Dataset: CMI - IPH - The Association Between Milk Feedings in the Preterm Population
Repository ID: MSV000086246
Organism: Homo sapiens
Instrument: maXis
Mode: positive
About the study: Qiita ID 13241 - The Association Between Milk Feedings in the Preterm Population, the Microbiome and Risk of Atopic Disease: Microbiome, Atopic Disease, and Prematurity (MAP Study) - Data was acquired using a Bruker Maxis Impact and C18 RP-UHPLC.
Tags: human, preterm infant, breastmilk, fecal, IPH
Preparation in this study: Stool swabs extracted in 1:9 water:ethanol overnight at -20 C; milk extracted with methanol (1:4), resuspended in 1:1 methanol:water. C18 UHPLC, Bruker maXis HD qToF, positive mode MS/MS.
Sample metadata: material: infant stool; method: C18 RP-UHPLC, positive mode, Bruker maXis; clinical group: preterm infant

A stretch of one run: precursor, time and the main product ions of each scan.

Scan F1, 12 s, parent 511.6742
138.055 <182> 168.065 <83> 186.075 <62> 204.087 <134> 245.050 <49> 263.061 <47> 305.076 <42> 347.095 <56> 365.105 <1000> 366.109 <154>

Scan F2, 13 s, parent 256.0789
98.060 <96> 125.071 <218> 167.118 <303> 194.129 <50> 195.112 <1000> 196.116 <102> 254.161 <85>

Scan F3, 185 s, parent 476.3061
89.061 <548> 130.999 <286> 133.087 <497> 177.111 <562> 183.092 <417> 184.076 <1000> 229.097 <973> 233.079 <355> 267.154 <410>

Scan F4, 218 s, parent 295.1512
105.034 <176> 147.984 <53> 160.991 <759> 161.995 <67> 165.993 <51> 179.001 <754> 184.004 <43> 197.012 <788> 198.015 <75> 215.023 <1000> 216.027 <98> 233.034 <67> 237.111 <68> 267.055 <88> 285.067 <55>

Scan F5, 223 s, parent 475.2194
130.066 <79> 146.059 <79> 156.079 <54> 159.092 <55> 183.091 <288> 184.075 <562> 185.079 <112> 188.071 <115> 209.075 <59> 229.096 <1000> 230.101 <183> 233.078 <124> 237.092 <50> 257.094 <50> 267.118 <72> 267.156 <44> 279.136 <46> 297.151 <90>

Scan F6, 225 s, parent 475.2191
130.066 <95> 183.091 <265> 184.076 <460> 185.078 <96> 188.068 <65> 229.097 <1000> 230.099 <158> 233.077 <63> 257.090 <45>

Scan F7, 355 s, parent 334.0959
105.034 <509> 149.059 <1000> 150.063 <83> 160.991 <90> 179.001 <106> 197.012 <119> 215.022 <124>

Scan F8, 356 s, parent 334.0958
105.034 <553> 149.060 <1000> 150.063 <87> 160.991 <84> 179.001 <101> 197.012 <116> 215.022 <124>

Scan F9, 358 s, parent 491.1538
105.034 <671> 106.037 <54> 149.060 <958> 150.063 <101> 160.991 <96> 179.002 <120> 197.012 <133> 215.023 <157> 249.043 <56> 267.054 <106> 285.064 <109> 334.096 <1000> 335.098 <110> 345.065 <57> 371.080 <218> 389.091 <114> 475.107 <480> 476.110 <151>

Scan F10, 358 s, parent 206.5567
77.038 <196> 95.052 <95> 105.034 <1000> 106.035 <86> 117.003 <93> 147.982 <110> 160.991 <722> 165.994 <172> 179.002 <802> 184.004 <177> 197.013 <878> 202.012 <68>

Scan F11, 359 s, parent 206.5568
77.039 <87> 105.034 <1000> 106.038 <72> 117.002 <116> 147.983 <182> 160.991 <569> 165.993 <123> 179.001 <594> 184.003 <156> 197.011 <769> 198.014 <58> 202.017 <53>

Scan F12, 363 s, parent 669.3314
149.059 <41> 337.103 <81> 337.204 <45> 353.077 <81> 353.193 <48> 355.215 <217> 371.210 <41> 373.226 <1000> 374.230 <197> 391.237 <300> 392.241 <60> 669.328 <153>

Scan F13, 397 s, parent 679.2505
163.074 <48> 335.220 <42> 337.104 <433> 337.205 <84> 338.108 <125> 365.136 <1000> 366.139 <219>

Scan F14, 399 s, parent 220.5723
77.038 <136> 105.033 <1000> 106.037 <61> 147.982 <115> 160.990 <392> 165.995 <115> 179.001 <555> 184.005 <126> 197.012 <587> 215.023 <606> 216.026 <48>

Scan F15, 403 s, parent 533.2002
105.033 <874> 106.036 <74> 163.075 <1000> 164.078 <132> 179.002 <92> 195.087 <113> 197.012 <102> 215.022 <125> 301.109 <270> 319.049 <110> 362.127 <473> 381.101 <238> 399.111 <571> 400.115 <138> 503.138 <904> 504.141 <316> 521.148 <343> 522.151 <105>

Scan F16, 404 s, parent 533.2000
105.033 <1000> 160.991 <76> 163.075 <1000> 164.078 <126> 179.001 <80> 195.088 <141> 197.012 <158> 215.022 <175> 301.109 <188> 319.050 <120> 362.127 <400> 381.101 <204> 399.111 <543> 400.114 <129> 503.137 <738> 504.141 <267> 521.148 <325> 522.150 <103>

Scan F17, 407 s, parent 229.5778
77.039 <81> 95.050 <47> 105.033 <960> 105.069 <47> 109.064 <51> 112.990 <52> 117.003 <51> 123.079 <49> 147.981 <49> 160.990 <579> 165.991 <106> 179.002 <647> 180.005 <58> 184.005 <106> 197.012 <850> 211.028 <47> 215.022 <1000> 216.025 <50>

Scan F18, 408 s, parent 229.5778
77.038 <95> 105.034 <1000> 106.037 <78> 116.983 <61> 121.100 <51> 139.007 <70> 147.981 <66> 160.991 <349> 161.992 <66> 165.994 <74> 179.002 <648> 184.004 <135> 197.011 <749> 202.013 <83> 215.022 <620>

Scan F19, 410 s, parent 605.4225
105.034 <10> 123.044 <11> 123.082 <8> 137.056 <12> 163.074 <17> 215.020 <8> 261.108 <15> 365.136 <161> 366.139 <37> 419.175 <7> 420.189 <7> 603.403 <24> 605.423 <1000>

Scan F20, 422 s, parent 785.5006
89.059 <7> 123.041 <8> 133.086 <17> 137.056 <6> 177.113 <6> 209.077 <7> 234.192 <5> 277.215 <5> 278.219 <6> 311.148 <6> 365.134 <9> 781.539 <15> 782.531 <18> 783.400 <7> 783.533 <10> 785.502 <1000>

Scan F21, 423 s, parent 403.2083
105.034 <116> 121.065 <19> 123.040 <13> 123.080 <14> 161.131 <12> 163.074 <133> 164.076 <13> 207.055 <24> 211.062 <14> 233.069 <17> 251.078 <17> 255.123 <13> 277.097 <19> 343.200 <12> 372.716 <23> 400.312 <35> 401.235 <89> 403.208 <1000>

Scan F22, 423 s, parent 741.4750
123.042 <12> 133.086 <9> 137.057 <5> 177.111 <7> 197.083 <5> 209.080 <6> 237.110 <6> 278.219 <6> 339.224 <6> 357.234 <12> 375.243 <6> 738.504 <30> 739.410 <15> 739.512 <8> 741.475 <1000>

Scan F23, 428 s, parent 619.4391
289.944 <8> 323.255 <12> 329.956 <6> 331.954 <10> 351.960 <7> 353.953 <6> 373.963 <6> 393.972 <21> 413.978 <12> 415.972 <12> 455.989 <19> 457.982 <6> 475.995 <25> 477.990 <39> 540.006 <111> 541.009 <6> 558.018 <36> 619.439 <1000>

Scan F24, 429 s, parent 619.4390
323.254 <6> 331.955 <9> 351.960 <8> 393.971 <16> 413.976 <15> 415.973 <11> 455.988 <16> 457.984 <7> 475.993 <17> 477.990 <35> 540.006 <90> 541.007 <6> 558.017 <28> 619.440 <1000>

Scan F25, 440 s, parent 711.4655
355.280 <14> 707.491 <31> 708.495 <206> 709.496 <64> 711.465 <1000>

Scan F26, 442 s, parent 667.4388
355.280 <15> 663.465 <31> 664.469 <264> 665.473 <63> 667.439 <1000>

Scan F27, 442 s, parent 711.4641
123.040 <11> 133.086 <12> 137.058 <14> 337.104 <14> 355.282 <41> 365.137 <18> 366.141 <12> 385.180 <14> 707.493 <43> 708.496 <278> 709.497 <79> 711.465 <1000>

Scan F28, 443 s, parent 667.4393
137.060 <10> 311.146 <9> 355.282 <9> 663.472 <22> 664.468 <216> 665.472 <52> 667.439 <1000>

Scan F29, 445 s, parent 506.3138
89.059 <50> 121.064 <86> 233.187 <56> 277.213 <40> 363.175 <51> 407.206 <120> 415.184 <70> 416.185 <42> 433.195 <78> 434.196 <56> 451.229 <88> 453.200 <40> 495.257 <66> 503.322 <152> 503.382 <109> 503.803 <111> 504.327 <119> 506.313 <1000>

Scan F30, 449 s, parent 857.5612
233.189 <7> 277.217 <10> 278.219 <7> 853.590 <13> 854.592 <16> 855.589 <6> 857.560 <1000>
